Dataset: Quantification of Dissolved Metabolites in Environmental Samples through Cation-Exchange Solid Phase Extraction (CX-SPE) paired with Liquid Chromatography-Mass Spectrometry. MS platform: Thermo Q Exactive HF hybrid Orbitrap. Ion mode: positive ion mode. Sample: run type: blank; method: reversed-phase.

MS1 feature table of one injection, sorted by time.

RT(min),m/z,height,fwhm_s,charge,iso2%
10.75,336.311,1.8e5,3,1,-
10.75,222.516,5.8e4,7,-,-
10.76,590.427,7.3e4,5,-,-
10.76,634.453,6.4e4,4,-,-
10.77,188.563,3.4e5,6,-,-
10.77,347.212,3.4e5,3,1,-
10.77,275.258,1.1e5,3,-,-
10.77,211.581,8.4e4,4,-,-
10.77,546.401,7.5e4,6,1,-
10.77,475.298,6.5e4,3,-,-
10.79,143.011,2.7e5,353,-,-
10.80,502.374,8.4e4,6,1,-
10.80,288.939,7.5e4,254,-,-
10.81,331.226,6.8e4,7,-,-
10.81,375.251,6.7e4,6,-,-
10.81,414.322,1.6e5,6,-,-
10.81,420.290,1.1e5,3,1,-
10.81,458.348,1.0e5,6,1,-
10.81,281.168,7.7e4,3,-,-
10.82,95.044,1.7e5,338,-,-
10.83,370.295,2.2e5,6,1,-
10.83,124.041,9.8e4,4,-,-
10.83,388.306,8.3e4,3,-,-
10.83,326.269,7.3e4,6,-,-
10.83,238.199,6.4e4,4,-,-
10.84,95.050,2.0e5,2,-,-
10.84,333.106,1.0e5,3,1,-
10.85,360.275,3.8e5,5,1,-
10.85,365.230,8.1e4,5,-,-
10.85,232.128,7.0e4,5,-,-
10.86,94.546,1.2e5,10,-,-
10.86,332.295,1.2e5,9,-,-
10.86,297.083,1.1e5,3,-,-
10.86,434.170,6.3e4,3,-,-
10.86,190.071,5.8e4,2,-,-
10.86,389.112,3.2e5,3,1,15
10.86,411.094,1.4e5,3,1,-
10.86,223.064,1.1e5,3,-,-
10.86,406.139,7.1e4,3,-,-
10.88,548.244,7.6e4,4,-,-
10.89,267.175,1.9e5,4,1,-
10.90,111.021,3.7e5,3,-,-
10.90,570.458,7.5e4,5,-,-
10.90,254.248,6.4e4,3,-,-
10.90,162.984,6.8e4,234,-,-
10.90,232.170,6.8e4,4,-,-
10.91,110.522,4.3e5,378,-,-
10.91,296.971,3.1e5,373,-,-
10.92,526.432,2.2e5,4,1,-
10.92,309.908,6.8e4,124,-,-
10.92,393.305,6.3e4,7,-,-
10.92,95.050,2.2e5,26,-,-
10.93,188.563,3.2e5,9,-,-
10.93,330.337,6.2e4,7,-,-
10.93,482.406,4.5e5,3,1,-
10.93,124.041,1.1e5,6,-,-
10.94,332.964,2.4e5,4,1,20
10.94,190.050,2.9e5,3,-,-
10.94,205.086,2.8e5,3,1,-
10.94,412.248,1.5e5,3,1,-
10.94,443.335,9.6e4,5,-,-
10.94,351.099,9.3e4,3,-,-
10.94,330.170,9.2e4,3,-,-
10.94,397.096,8.2e4,2,-,-
10.94,217.075,7.2e4,3,-,-
10.94,121.029,7.1e4,4,-,-
10.95,343.097,1.2e5,3,-,-
10.95,421.352,8.2e4,4,-,-
10.96,283.263,1.6e5,4,1,-
10.96,103.032,2.3e5,239,-,-
10.96,297.243,2.3e5,7,1,-
10.97,399.308,7.7e4,4,-,-
10.98,102.092,2.0e5,11,-,-
10.98,377.326,1.6e5,4,1,-
10.98,151.096,7.9e4,4,-,-
10.99,350.327,3.9e5,3,1,-
10.99,355.282,1.0e5,4,-,-
10.99,303.232,7.8e4,7,-,-
11.00,269.190,1.1e5,6,1,-
11.00,329.211,1.1e5,4,-,-
11.00,333.300,8.4e4,5,-,-
11.01,124.042,1.0e5,4,-,-
11.02,94.546,1.2e5,3,-,-
11.03,388.270,2.5e5,5,-,-
11.04,210.104,6.7e4,3,-,-
11.04,251.131,6.5e4,4,-,-
11.04,173.133,3.1e5,3,1,-
11.04,231.625,2.3e5,3,-,-
11.04,230.617,1.3e5,3,2,-
11.04,462.243,1.2e5,3,1,-
11.04,211.112,9.3e4,3,-,-
11.04,393.225,8.3e4,4,-,-
11.04,223.636,5.7e4,3,-,-
11.05,255.211,2.2e5,3,1,-
11.05,467.222,2.1e5,3,1,-
11.05,208.622,2.0e5,3,2,-
11.05,299.201,7.2e4,6,-,-
11.05,421.216,7.1e4,3,-,-
11.05,317.653,6.2e4,3,-,-
11.05,94.546,1.0e5,4,-,-
